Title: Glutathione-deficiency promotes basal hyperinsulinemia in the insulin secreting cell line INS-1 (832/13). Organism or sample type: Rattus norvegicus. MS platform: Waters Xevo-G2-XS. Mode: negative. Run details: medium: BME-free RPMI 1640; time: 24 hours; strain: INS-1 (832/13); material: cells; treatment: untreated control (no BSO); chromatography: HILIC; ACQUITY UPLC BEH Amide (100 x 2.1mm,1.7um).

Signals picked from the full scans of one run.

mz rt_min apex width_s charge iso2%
345.154 1.19 4.0e4 11 1 3
412.165 1.19 1.0e4 4 1 -
269.249 1.19 5.4e3 2 - -
734.484 1.19 5.1e3 16 - -
398.095 1.20 2.1e4 17 - -
297.084 1.20 1.9e4 11 - -
872.638 1.20 7.5e3 4 - -
847.611 1.20 7.5e3 5 - -
115.075 1.20 3.4e4 4 1 -
896.634 1.20 4.9e3 3 1 -
703.510 1.21 5.2e3 41 - -
282.251 1.21 6.0e3 35 - -
129.054 1.22 8.4e3 11 - -
124.971 1.22 5.9e3 54 - -
171.102 1.24 4.1e4 14 1 -
557.296 1.25 2.8e4 6 1 -
237.090 1.25 7.6e3 41 - -
847.591 1.26 5.5e3 11 - -
265.149 1.27 9.1e3 2 - -
79.956 1.28 9.6e3 55 - -
687.478 1.30 4.8e3 26 - -
115.032 1.30 6.6e3 8 - -
269.249 1.31 4.8e3 6 - -
523.318 1.32 5.8e3 5 1 21
222.079 1.33 8.7e3 7 - -
529.265 1.33 5.6e3 7 - -
265.146 1.34 1.1e4 51 - -
232.925 1.36 2.5e4 6 - -
686.475 1.37 9.1e3 31 - -
232.922 1.37 2.7e4 3 - -
297.152 1.37 1.5e4 62 - -
256.958 1.37 1.2e4 5 - -
821.575 1.37 7.2e3 10 - -
503.349 1.38 7.3e3 6 1 -
691.509 1.38 5.7e3 39 - -
501.335 1.39 1.0e4 5 1 -
315.253 1.40 8.0e3 7 1 -
533.290 1.40 5.7e3 3 - -
824.541 1.40 6.4e3 5 - -
269.249 1.41 4.6e3 3 - -
